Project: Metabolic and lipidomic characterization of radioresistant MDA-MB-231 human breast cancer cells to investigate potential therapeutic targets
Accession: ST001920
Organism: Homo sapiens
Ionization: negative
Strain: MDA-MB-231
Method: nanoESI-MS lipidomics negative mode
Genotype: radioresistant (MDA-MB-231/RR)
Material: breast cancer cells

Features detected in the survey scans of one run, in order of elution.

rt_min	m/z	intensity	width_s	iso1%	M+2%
0.49	589.9	4.1e3	2	-	-
0.49	577.2	3.6e3	9	-	-
0.49	864.6	3.5e3	4	-	-
0.49	567.2	5.3e3	1	-	-
0.49	750.8	3.4e3	1	-	-
0.49	883.7	3.2e3	1	-	-
0.49	1064.1	2.9e3	1	-	-
0.49	655.8	2.9e3	2	-	-
0.49	1085.5	2.7e3	5	-	-
0.50	761.0	5.0e3	3	-	-
0.50	761.5	5.0e3	2	-	-
0.50	632.6	4.9e3	18	-	-
0.50	806.6	4.7e3	8	-	-
0.50	589.1	4.3e3	13	-	-
0.50	556.5	3.8e3	2	-	-
0.50	595.6	3.6e3	2	-	-
0.50	552.4	3.1e3	1	-	-
0.50	820.4	2.6e3	4	-	-
0.50	818.4	6.4e3	3	-	-
0.50	596.2	6.2e3	4	-	-
0.50	604.6	3.3e3	6	-	-
0.50	776.5	3.0e3	6	-	-
0.50	597.9	3.0e3	9	-	-
0.50	540.4	3.0e3	3	-	-
0.50	1012.5	2.9e3	8	63	-
0.50	640.9	2.7e3	7	-	-
0.50	565.8	6.5e3	1	-	-
0.50	510.8	4.6e3	6	-	-
0.50	863.9	4.4e3	1	-	-
0.50	719.6	4.2e3	6	-	-
0.50	1040.6	4.0e3	10	-	-
0.50	634.1	3.5e3	2	-	-
0.50	1068.7	3.1e3	5	-	-
0.50	1060.4	2.8e3	10	-	-
0.50	626.2	2.7e3	7	-	-
0.50	635.8	2.5e3	2	-	-
0.50	624.3	2.5e3	5	-	-
0.50	578.0	6.8e3	13	-	-
0.50	557.9	4.5e3	3	-	-
0.50	600.1	3.8e3	6	-	-
0.50	628.1	3.0e3	2	-	-
0.50	832.6	2.7e3	4	-	-
0.50	508.4	2.7e3	1	-	-
0.50	889.6	2.5e3	5	-	-
0.50	759.3	5.9e3	5	-	-
0.50	534.5	5.7e3	1	-	-
0.50	567.1	5.4e3	9	-	-
0.50	615.7	5.2e3	1	-	-
0.50	550.2	4.3e3	12	-	-
0.50	511.3	4.0e3	2	-	-
0.50	836.5	3.6e3	8	-	-
0.50	638.1	2.9e3	12	-	-
0.51	810.7	3.3e3	2	-	-
0.51	512.0	2.7e3	6	-	-
0.51	1088.6	2.5e3	7	-	-
0.51	886.6	6.7e3	4	-	-
0.51	775.5	4.7e3	4	-	-
0.51	598.0	4.2e3	12	-	-
0.51	599.6	3.9e3	4	-	-
0.51	774.5	3.8e3	10	-	-
0.51	666.2	3.8e3	4	-	-
0.51	721.6	3.6e3	3	-	-
0.51	865.5	2.9e3	7	-	-
0.51	507.1	2.4e3	4	-	-
0.51	766.7	4.6e3	2	-	-
0.51	539.5	4.6e3	2	-	-
0.51	1038.8	3.0e3	14	-	-
0.51	1068.1	3.0e3	4	-	-
0.51	1112.4	3.0e3	2	-	-
0.51	605.6	3.2e3	7	-	-
0.51	643.1	2.6e3	3	65	-
0.51	577.8	5.3e3	5	-	-
0.51	579.9	4.6e3	5	-	-
0.51	784.1	4.3e3	11	-	-
0.51	533.4	3.5e3	6	-	-
0.51	804.4	3.4e3	2	-	-
0.51	1061.7	2.6e3	2	-	-
0.51	620.1	2.4e3	1	-	-
0.52	808.8	5.6e3	14	-	-
0.52	582.0	4.9e3	4	-	-
0.52	580.2	4.8e3	8	-	-
0.52	552.2	4.3e3	5	45	-
0.52	1041.3	3.5e3	2	-	-
0.52	836.6	3.1e3	5	-	-
0.52	766.3	3.0e3	1	-	-
0.52	621.3	2.8e3	3	-	-
0.52	1036.6	2.8e3	8	-	-
0.52	821.6	2.6e3	1	-	-
0.52	636.8	2.5e3	7	-	-
0.52	592.1	4.9e3	3	-	-
0.52	632.9	4.1e3	5	-	-
0.52	888.7	3.6e3	6	-	-
0.52	549.8	3.4e3	3	-	-
0.52	832.8	3.1e3	15	-	-
0.52	600.5	3.0e3	2	-	-
0.52	1065.1	2.8e3	1	-	-
0.52	837.5	2.7e3	4	-	-
0.52	560.2	4.4e3	4	-	-
0.52	551.2	4.0e3	4	-	-
0.52	633.2	3.8e3	3	-	-
0.52	550.4	3.5e3	2	-	-
0.52	615.3	3.4e3	4	-	-
0.52	764.5	3.2e3	8	-	-
0.52	1038.5	3.0e3	9	-	-
0.52	716.6	2.9e3	7	-	-
0.52	1036.5	2.6e3	8	-	-
0.52	557.2	4.3e3	3	-	-
0.52	834.6	4.2e3	9	-	-
0.52	1067.5	3.7e3	7	-	-
0.52	639.9	3.1e3	8	-	-
0.52	883.6	2.9e3	5	-	-
0.53	596.2	6.1e3	1	-	-
0.53	790.6	5.0e3	4	65	-
0.53	615.7	4.6e3	2	-	-
0.53	775.6	3.7e3	3	-	-
0.53	762.4	3.6e3	5	-	-
0.53	634.1	3.0e3	1	-	-
0.53	1063.6	2.8e3	7	-	-
0.53	1062.0	2.6e3	1	-	-
0.53	1059.6	2.5e3	6	-	-
0.53	693.6	2.5e3	4	-	-
0.53	1059.8	2.5e3	7	-	-
0.53	748.6	6.8e3	7	-	-
0.53	747.7	6.5e3	1	-	-
0.53	535.6	5.8e3	1	-	-
0.53	511.4	4.5e3	2	-	-
0.53	1014.4	3.2e3	9	49	-
0.53	1038.2	3.2e3	9	-	-
0.53	1089.7	2.7e3	2	-	-
0.53	746.7	2.5e3	3	-	-
0.53	484.5	2.5e3	1	-	-
0.53	607.3	5.2e3	1	-	-
0.53	750.5	4.4e3	5	-	-
0.53	1068.5	3.2e3	6	-	-
0.53	1037.6	2.8e3	10	-	-
0.53	512.1	2.8e3	7	-	-
0.53	742.5	2.4e3	3	-	-
0.53	719.6	4.9e3	5	-	-
0.53	863.9	4.2e3	2	-	-
0.53	816.4	2.8e3	10	-	-
0.53	865.5	2.7e3	8	-	-
0.53	1088.0	2.6e3	7	84	-
0.53	642.1	2.4e3	7	-	-
0.53	590.1	5.4e3	10	-	-
0.53	805.7	3.9e3	14	-	-
0.53	744.6	3.0e3	7	-	-
0.53	804.3	2.8e3	7	-	-
0.54	785.3	6.4e3	3	-	-
0.54	718.5	5.2e3	3	-	-
0.54	1039.5	3.5e3	6	-	-
0.54	591.5	3.1e3	6	-	-
0.54	806.7	4.8e3	6	-	-
0.54	776.7	3.2e3	4	76	-
0.54	816.5	2.9e3	7	-	-
0.54	618.4	2.8e3	1	-	-
0.54	1065.7	2.6e3	1	-	-
0.54	761.0	4.9e3	2	-	-
0.54	758.6	3.6e3	2	-	-
0.54	883.6	3.4e3	4	-	-
0.54	1042.7	3.1e3	6	77	-
0.54	820.7	2.6e3	3	-	-
0.54	789.3	6.4e3	4	-	-
0.54	761.4	6.4e3	6	-	-
0.54	538.6	4.5e3	5	-	-
0.54	590.9	3.7e3	3	-	-
0.54	746.5	3.0e3	7	-	-
0.54	1041.2	2.8e3	3	-	-
0.54	757.4	2.5e3	4	-	-
0.54	1069.1	2.5e3	2	-	-
0.54	818.4	5.6e3	3	-	-
0.54	722.5	3.8e3	10	49	-
0.54	1061.8	3.4e3	3	-	-
0.54	594.7	3.1e3	2	-	-
0.55	534.0	4.4e3	6	-	-
0.55	593.4	3.7e3	6	-	-
0.55	1065.0	3.1e3	5	-	-
0.55	509.1	6.5e3	11	-	-
0.55	834.3	4.2e3	5	-	-
0.55	549.1	4.0e3	11	-	-
0.55	790.2	4.0e3	1	-	-
0.55	749.6	3.9e3	4	-	-
0.55	1066.6	3.9e3	3	-	-
0.55	844.4	3.6e3	10	-	-
0.55	722.5	3.6e3	6	-	-
0.55	774.7	2.8e3	2	-	-
0.55	640.4	2.8e3	6	-	-
0.55	567.0	5.2e3	7	-	-
0.55	757.9	4.6e3	2	-	-
0.55	568.1	4.5e3	2	52	-
0.55	819.6	4.2e3	3	-	-
0.55	533.6	2.9e3	2	-	-
0.55	751.6	2.7e3	7	-	-
0.55	639.4	2.6e3	2	-	-
0.55	507.0	2.6e3	3	-	-
0.55	809.3	4.7e3	15	-	-
0.55	596.0	4.5e3	1	-	-
0.55	534.3	4.3e3	3	-	-
0.55	863.4	4.0e3	2	-	-
0.55	595.6	3.2e3	2	-	-
0.55	1038.2	3.0e3	1	-	-
